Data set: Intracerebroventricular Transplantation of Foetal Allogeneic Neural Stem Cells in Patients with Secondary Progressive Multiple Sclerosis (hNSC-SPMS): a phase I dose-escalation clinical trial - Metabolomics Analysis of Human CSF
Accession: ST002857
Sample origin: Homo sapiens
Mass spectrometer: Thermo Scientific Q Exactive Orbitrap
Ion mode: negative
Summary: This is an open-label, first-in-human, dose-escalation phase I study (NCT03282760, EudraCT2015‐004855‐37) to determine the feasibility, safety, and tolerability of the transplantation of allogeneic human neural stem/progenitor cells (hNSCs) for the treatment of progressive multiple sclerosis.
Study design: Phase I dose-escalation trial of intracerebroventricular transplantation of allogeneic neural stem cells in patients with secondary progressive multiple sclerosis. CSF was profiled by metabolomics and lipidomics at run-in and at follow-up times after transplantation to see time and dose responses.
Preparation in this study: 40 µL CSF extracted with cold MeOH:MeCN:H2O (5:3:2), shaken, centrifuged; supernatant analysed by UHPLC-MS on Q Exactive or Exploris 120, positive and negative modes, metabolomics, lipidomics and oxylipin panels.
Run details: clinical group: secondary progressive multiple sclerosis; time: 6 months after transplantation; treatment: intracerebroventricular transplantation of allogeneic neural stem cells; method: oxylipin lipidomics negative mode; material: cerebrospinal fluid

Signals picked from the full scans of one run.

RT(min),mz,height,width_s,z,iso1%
4.67,523.0623,6.2e4,3,1,37
4.67,537.1144,4.9e4,2,1,46
4.67,379.1891,4.7e4,2,1,23
4.67,243.0357,2.4e4,3,-,-
4.67,242.0377,2.2e4,3,-,-
4.68,317.0370,5.3e4,3,-,-
4.68,399.2752,3.4e4,2,-,-
4.68,627.1466,3.4e4,2,-,-
4.68,527.0208,4.2e4,3,1,54
4.68,507.0495,2.4e4,8,-,-
4.70,495.0492,2.6e5,2,1,38
4.70,299.2593,1.6e5,3,1,22
4.70,485.0203,4.9e4,2,1,33
4.70,437.1980,3.5e4,5,-,-
4.70,384.1465,2.3e4,5,-,-
4.70,449.0435,8.1e4,4,1,34
4.70,259.1191,5.0e4,2,-,-
4.70,255.1965,4.1e4,19,-,-
4.70,385.1397,3.6e4,5,1,27
4.71,156.8939,3.6e4,19,-,-
4.72,493.0697,1.6e5,3,1,30
4.72,383.1431,1.1e5,5,-,-
4.72,461.1590,6.5e4,5,1,21
4.72,389.0411,5.5e4,4,1,25
4.72,183.0111,4.4e4,5,-,-
4.72,425.1098,3.7e4,6,1,29
4.72,345.2282,2.5e4,2,-,-
4.72,315.2543,2.1e4,18,-,-
4.72,485.0383,2.1e4,2,-,-
4.72,165.0657,2.0e4,9,-,-
4.72,361.1669,2.0e5,3,1,14
4.72,351.1380,4.2e4,3,-,-
4.72,327.2542,3.2e4,3,-,-
4.72,324.5695,3.0e4,4,-,-
4.72,483.0411,2.7e4,2,-,-
4.73,158.9774,5.7e4,20,-,-
4.73,325.7956,4.2e4,3,-,-
4.73,164.8180,3.2e4,4,-,-
4.73,116.9196,2.9e4,18,-,-
4.73,125.0344,2.8e4,18,-,-
4.73,223.3753,2.4e4,5,-,-
4.73,293.7030,2.2e4,2,-,-
4.73,429.1541,2.1e4,3,-,-
4.74,435.2034,2.3e4,2,-,-
4.74,499.0721,4.7e4,4,1,47
4.74,653.3020,3.7e4,3,1,29
4.74,509.1003,3.0e4,3,-,-
4.74,307.1953,2.5e4,5,-,-
4.75,333.1380,3.8e4,4,-,-
4.75,379.1435,2.5e4,3,-,-
4.76,559.0389,2.1e4,4,-,-
4.76,523.0622,2.9e5,3,1,44
4.76,411.2423,1.4e5,3,1,21
4.76,451.0226,2.4e4,3,-,-
4.76,295.0318,2.2e4,2,-,-
4.77,455.2686,5.6e4,3,-,-
4.77,331.2126,4.4e4,3,-,-
4.77,499.2944,2.9e4,3,-,-
4.78,659.1183,1.2e5,3,1,61
4.78,525.0411,8.0e4,2,1,42
4.78,649.0890,4.4e4,2,1,52
4.78,434.9911,2.8e4,3,-,-
4.78,627.4954,2.7e4,3,-,-
4.78,585.4489,2.4e4,3,-,-
4.78,571.0466,2.2e4,2,-,-
4.78,133.0396,2.7e4,16,-,-
4.78,583.0291,2.6e4,2,-,-
4.78,303.1815,2.0e4,1,-,-
4.79,216.1237,3.1e4,19,-,-
4.79,215.0533,2.0e4,5,-,-
4.80,313.0424,1.7e5,3,-,-
4.80,493.1238,1.5e5,2,1,37
4.80,685.1158,6.8e4,2,-,-
4.80,443.0626,4.7e4,2,-,-
4.80,477.0752,3.5e4,1,-,-
4.80,471.0804,3.1e4,1,-,-
4.80,505.0182,2.3e4,1,-,-
4.80,331.0527,2.6e5,2,1,18
4.81,407.0859,2.0e5,4,-,-
4.81,505.0517,9.1e4,3,-,-
4.81,613.0763,2.0e5,2,-,-
4.81,527.0204,1.6e5,1,-,-
4.81,614.0759,1.4e5,2,1,34
4.81,433.0117,1.4e5,3,-,-
4.81,387.0608,1.0e5,3,-,-
4.82,226.0069,3.0e5,2,-,-
4.82,223.6768,2.6e5,3,-,-
4.82,227.0038,1.6e5,4,-,-
4.82,307.0347,1.6e5,3,-,-
4.82,551.1478,2.6e5,3,-,-
4.82,137.0263,2.4e5,2,-,-
4.82,242.0385,2.2e5,3,-,-
4.82,207.0870,1.7e5,3,-,-
4.82,285.0823,1.6e5,3,-,-
4.82,225.7569,1.4e5,2,-,-
4.82,240.6659,1.4e5,3,-,-
4.82,284.0852,1.2e5,4,-,-
4.83,118.9611,2.3e5,2,-,-
4.83,221.0484,2.3e5,3,-,-
4.83,147.0291,2.0e5,2,-,-
4.83,169.0336,1.9e5,3,-,-
4.83,239.6703,1.9e5,2,-,-
4.83,224.6732,1.7e5,3,-,-
4.83,282.9948,1.6e5,4,-,-
4.83,431.0329,1.4e5,4,-,-
4.83,159.9746,1.2e5,5,-,-
4.83,299.0511,1.2e5,3,-,-
4.83,729.1787,1.1e5,6,-,-
4.83,375.0241,8.6e4,5,-,-
4.83,192.9799,7.8e4,3,-,-
4.83,243.0353,1.4e5,3,-,-
4.83,158.9775,9.9e4,3,-,-
4.84,165.2630,2.5e5,4,-,-
4.84,377.0388,2.1e5,2,-,-
4.84,466.0928,2.0e5,2,-,-
4.84,103.0386,1.6e5,4,-,-
4.84,347.0111,1.4e5,2,-,-
4.84,133.9847,1.2e5,3,-,-
4.84,139.0060,1.1e5,3,-,-
4.84,593.4530,1.0e5,4,-,-
4.85,271.0129,1.8e5,2,-,-
4.85,164.8204,2.3e5,2,-,-
4.85,148.8199,1.1e5,2,-,-
4.85,223.6805,9.0e4,2,-,-
4.85,593.1224,8.2e4,25,-,-
4.85,121.0283,5.5e4,26,-,-
4.86,443.3491,2.7e5,2,1,30
4.86,169.0973,2.9e4,25,-,-
4.86,423.0740,1.9e5,2,-,-
4.86,613.0760,1.1e5,2,-,-
4.86,656.1602,9.7e4,25,-,-
4.86,447.3327,6.4e4,2,-,-
4.86,660.0277,6.3e4,2,-,-
4.86,146.9819,5.6e4,2,-,-
4.86,135.0441,3.5e4,10,-,-
4.87,614.0757,7.5e4,2,-,-
4.87,425.0711,7.0e4,2,-,-
4.87,731.1777,5.9e4,1,-,-
4.87,173.1174,5.7e4,2,-,-
4.87,594.1231,5.0e4,5,-,-
4.87,661.0259,4.8e4,4,-,-
4.87,201.1127,3.1e4,6,-,-
4.87,315.0580,2.1e5,3,-,-
4.87,505.0516,8.8e4,5,1,40
4.87,659.0271,7.2e4,4,-,-
4.87,242.9427,4.3e4,1,-,-
4.87,185.1176,4.3e4,25,-,-
4.87,465.1108,4.0e4,2,-,-
4.87,445.3169,3.0e4,1,-,-
4.87,527.0203,2.7e4,2,-,-
4.87,182.0815,2.5e4,13,-,-
4.88,300.0254,1.8e5,4,-,-
4.88,299.2588,7.6e4,3,-,-
4.88,289.1658,7.5e4,2,-,-
4.88,249.1493,6.3e4,2,-,-
4.88,653.3017,4.8e4,2,-,-
4.88,586.9875,3.9e4,3,-,-
4.88,429.2972,3.4e4,2,-,-
4.88,171.0191,2.5e4,2,-,-
4.88,194.0814,2.1e4,2,-,-
4.88,464.2373,2.0e4,3,-,-
4.89,450.0609,1.1e5,3,-,-
4.89,301.0232,1.0e5,5,-,-
4.89,140.0706,7.3e4,27,-,-
4.89,164.0820,5.2e4,1,-,-
4.89,311.2016,4.5e4,2,-,-
4.89,154.0863,4.2e4,25,-,-
4.89,743.1399,3.5e4,16,1,62
4.89,134.0348,3.1e4,14,-,-
4.89,108.0441,2.9e4,15,-,-
4.89,133.0396,2.4e4,23,-,-
4.89,483.0408,7.5e4,2,1,44
4.89,166.0864,3.9e4,15,-,-
4.89,141.0658,3.3e4,24,-,-
4.89,181.0975,2.8e4,25,-,-
4.89,379.2686,2.8e4,23,-,-
4.89,595.1215,2.7e4,20,-,-
4.89,226.0109,2.4e4,3,-,-
4.90,657.1584,5.7e4,15,-,-
4.90,571.1116,2.4e4,3,-,-
4.90,153.0660,2.3e4,24,-,-
4.90,255.1348,2.1e4,17,-,-
4.91,511.2338,7.9e4,26,1,34
4.91,150.0662,6.4e4,25,-,-
4.91,507.0307,5.5e4,6,-,-
4.91,520.3854,5.5e4,2,-,-
4.91,307.1949,5.4e4,2,-,-
4.91,137.0709,4.8e4,25,-,-
4.91,414.3224,3.7e4,3,-,-
4.91,257.2123,2.6e4,4,-,-
4.91,168.1021,2.4e4,23,-,-
4.91,732.1769,2.1e4,5,-,-
4.91,597.0810,1.7e5,2,1,48
4.91,566.3467,5.2e4,3,-,-
4.91,149.0710,4.1e4,24,-,-
4.91,153.1023,2.7e4,23,-,-
4.92,275.1503,6.6e4,2,-,-
4.92,467.1235,6.0e4,4,1,44
4.92,213.1492,5.8e4,24,-,-
4.92,369.3008,5.8e4,3,-,-
4.92,447.3329,3.6e4,2,-,-
4.93,405.1928,5.4e4,3,-,-
4.93,445.3169,3.2e4,2,-,-
4.93,289.9368,2.1e4,22,-,-
4.93,151.0866,2.1e4,12,-,-
4.94,530.3023,3.1e4,3,-,-
4.94,526.0907,2.1e4,2,-,-
4.94,463.0956,3.2e5,3,1,39
4.94,540.3309,3.0e5,3,1,31
4.94,301.0057,2.4e5,3,-,-
4.94,509.1005,2.4e5,3,1,36
4.94,499.0721,2.2e5,3,1,36
4.94,645.0661,2.0e5,2,1,49
4.94,419.0509,1.9e5,3,-,-
4.94,441.0327,1.2e5,3,1,36
4.94,343.0527,1.2e5,3,1,19
4.94,553.1273,1.1e5,3,1,35
4.94,228.9658,8.5e4,3,-,-
4.94,635.0368,5.4e4,2,1,54
4.94,271.0131,4.3e4,3,-,-
4.94,377.0383,4.3e4,2,-,-
4.94,608.3184,3.6e4,3,-,-
4.94,303.0027,3.4e4,3,-,-
4.94,491.0903,3.2e4,3,-,-
4.94,667.0478,3.0e4,3,-,-
4.94,567.1428,2.6e4,2,-,-
4.94,105.0445,2.5e4,22,-,-
4.94,713.0531,2.5e4,2,-,-
4.94,689.0929,2.5e4,2,-,-
4.94,347.0113,2.4e4,3,-,-
4.95,347.2441,1.0e5,3,1,17
4.95,509.0091,5.7e4,3,1,42
4.95,480.3090,2.3e4,3,-,-
4.95,451.2137,2.1e4,5,-,-
4.96,583.0289,7.2e4,3,1,53
4.96,341.2699,3.2e4,3,-,-
4.96,409.1360,2.4e4,3,-,-
4.96,407.1874,3.0e5,6,1,19
4.96,475.1749,4.1e4,6,-,-
4.96,647.1086,3.7e4,2,-,-
4.96,418.9583,2.6e4,2,-,-
4.96,208.9757,2.3e4,2,-,-
4.97,469.3648,6.8e4,2,1,30
4.97,635.4256,4.8e4,4,1,40
4.97,649.1079,3.0e4,2,-,-
4.97,585.4486,2.3e4,3,-,-
4.97,439.1252,2.2e4,5,-,-
4.97,204.9400,2.2e4,23,-,-
4.97,269.2123,1.4e5,8,-,-
4.97,261.1345,7.3e4,3,-,-
4.97,627.4960,3.1e4,4,1,47
4.97,183.0109,2.8e4,6,-,-
4.97,339.8523,2.2e4,4,-,-
4.98,397.1586,5.8e4,5,1,22
4.98,149.1984,2.9e4,6,-,-
4.99,309.0836,2.2e4,2,-,-
5.00,597.0811,1.6e5,3,1,49
5.00,472.3280,4.9e4,2,-,-
5.00,643.0862,4.5e4,2,1,57
5.00,601.3629,3.1e4,2,-,-
5.00,633.0579,2.1e4,2,-,-
5.01,499.0722,2.1e5,2,1,43
5.01,441.0327,1.8e5,2,1,30
5.01,423.0742,1.4e5,3,1,29
5.01,449.2191,4.6e4,2,-,-
5.01,125.0344,3.1e4,22,-,-
5.01,503.0670,2.6e4,2,-,-
5.01,229.9651,2.6e4,2,-,-
5.01,391.0919,2.6e4,2,-,-
5.01,375.1822,2.2e4,3,-,-
5.01,526.0909,2.2e4,2,-,-
5.01,237.0436,2.2e4,2,-,-
5.01,727.4432,2.1e4,2,-,-
5.01,301.0058,3.0e5,3,-,-
5.01,419.0509,2.8e5,3,1,29
5.01,463.0956,2.5e5,2,1,39
5.01,343.0527,1.9e5,2,1,26
5.01,228.9658,1.3e5,3,-,-
5.01,224.0321,1.1e5,3,-,-
5.01,271.0131,6.9e4,3,-,-
5.01,553.1272,6.7e4,3,1,51
5.01,302.0050,6.0e4,3,-,-
5.01,377.0382,5.4e4,2,-,-
5.01,347.0114,4.0e4,2,-,-
5.01,303.0025,3.7e4,2,-,-
5.02,544.3856,1.0e5,3,1,28
5.02,593.4538,7.2e4,4,1,35
5.02,505.0516,7.0e4,4,1,47
5.02,463.2341,6.4e4,26,-,-
5.02,227.2013,5.3e4,3,-,-
5.02,557.3359,4.8e4,3,1,28
5.02,337.2153,3.5e4,2,-,-
5.02,446.1610,2.6e4,3,-,-
5.02,351.2517,2.0e4,5,-,-
5.02,566.3466,2.7e5,3,1,28
5.02,347.2440,1.2e5,2,1,20
5.02,283.2644,9.4e4,4,1,20
5.02,299.2018,8.7e4,2,1,22
5.02,431.0326,6.8e4,6,1,31
5.02,256.2362,2.8e4,12,-,-
5.02,367.1891,2.7e4,3,-,-
5.02,634.3337,2.7e4,2,-,-
5.02,452.2785,2.4e4,3,-,-
5.02,247.1185,2.3e4,2,-,-
5.02,134.8935,2.0e4,11,-,-
5.03,226.0064,1.5e5,8,-,-
5.03,513.3102,6.7e4,3,1,29
5.04,425.2581,2.9e5,3,1,22
5.04,647.1099,2.6e5,2,1,52
5.04,469.2840,1.6e5,3,1,23
5.04,227.0039,1.1e5,9,-,-
5.04,653.4066,4.0e4,2,-,-
5.04,233.0280,3.1e4,2,-,-
5.04,674.1286,3.0e4,2,-,-
5.04,701.1657,2.5e4,2,-,-
5.04,393.1050,2.2e4,5,-,-
5.04,675.1290,2.2e4,2,-,-
5.04,509.1005,1.1e5,4,1,40
5.04,613.0750,7.4e4,3,1,55
5.04,307.0472,6.5e4,2,-,-
5.04,429.2858,5.3e4,3,1,23
5.04,159.0085,3.5e4,2,-,-
5.04,316.0572,3.1e4,6,-,-
5.04,291.0161,2.8e4,2,-,-
5.04,356.1869,2.6e4,2,-,-
5.05,569.0677,1.3e5,2,1,40
5.05,433.0117,6.7e4,3,1,33
5.05,123.0551,5.8e4,25,-,-
5.05,151.0502,4.0e4,24,-,-
5.05,560.0394,2.9e4,2,-,-
5.05,215.0092,2.8e4,24,-,-
5.05,163.0867,2.4e4,13,-,-
5.06,523.0622,3.1e5,2,1,42
5.06,375.0250,7.5e4,10,1,28
5.06,126.0548,6.0e4,26,-,-
5.06,559.0389,4.8e4,3,-,-
5.06,417.2106,4.6e4,8,-,-
5.06,561.0361,3.7e4,2,-,-
5.06,342.2650,2.7e4,3,-,-
5.06,227.1651,2.6e4,23,-,-
5.06,451.0228,2.3e4,2,-,-
5.06,311.0629,2.0e4,6,-,-
5.08,483.0408,1.3e5,5,1,38
5.08,537.0958,6.6e4,3,1,37
5.08,502.3754,3.4e4,2,-,-
5.08,508.0310,2.5e4,11,-,-
5.09,598.0813,5.6e4,3,-,-
5.10,699.0767,1.3e5,5,1,55
5.10,531.3176,7.5e4,3,1,36
5.10,639.1277,2.3e4,4,1,63
5.10,232.9244,2.2e5,3,-,-
5.10,347.0113,2.2e5,3,1,17
5.10,350.9698,1.3e5,3,1,25
5.10,491.0905,1.2e5,3,1,35
5.10,507.0021,1.2e5,3,1,32
5.10,306.9611,7.5e4,3,-,-
5.10,564.3445,5.5e4,2,-,-
5.10,499.0431,4.3e4,3,-,-
5.10,539.0127,3.8e4,2,-,-
5.10,389.0589,3.2e4,3,-,-
5.10,490.9984,3.1e4,3,-,-
5.10,317.0185,3.1e4,3,-,-
5.10,624.1077,3.0e4,2,-,-
5.10,643.0579,3.0e4,3,-,-
5.10,615.1101,2.8e4,2,-,-
5.10,234.9214,2.6e4,2,-,-
5.10,645.1372,2.3e4,7,-,-
5.10,644.0590,2.3e4,2,-,-
5.10,590.0713,2.3e4,2,-,-
5.10,537.0773,2.2e4,1,-,-
5.10,607.0683,2.1e4,2,-,-
5.11,453.0367,3.0e5,3,1,21
5.11,539.0935,2.2e5,3,1,44
5.11,671.1003,2.0e5,2,1,62
5.11,418.9590,1.4e5,3,1,37
5.11,274.9718,1.3e5,3,-,-
5.11,305.9636,1.1e5,2,-,-
5.11,653.0864,7.8e4,4,1,51
5.11,561.0573,5.6e4,3,1,43
5.11,581.0474,4.8e4,3,-,-
5.11,233.9240,4.0e4,2,-,-
5.11,637.0687,2.1e4,2,-,-
5.11,602.0892,1.5e5,3,1,47
5.11,465.0561,1.5e5,3,1,29
5.11,731.0669,9.8e4,3,1,66
5.11,393.0168,8.2e4,3,1,29
5.11,641.0159,4.5e4,2,1,65
5.11,533.0051,3.0e4,2,-,-
5.11,128.0341,2.7e4,25,-,-
5.11,342.9596,2.2e4,3,-,-
5.12,655.4221,2.3e5,3,1,46
5.12,635.0374,1.8e5,2,1,50
5.12,645.0663,1.6e5,3,1,57
5.12,315.0581,1.5e5,3,-,-
5.12,659.0276,1.5e5,4,1,58
5.12,667.0483,1.2e5,3,1,49
5.12,647.1097,1.1e5,3,1,63
5.12,643.1414,6.8e4,4,1,56
5.12,725.3231,6.7e4,3,1,48
5.12,701.0752,5.6e4,4,1,59
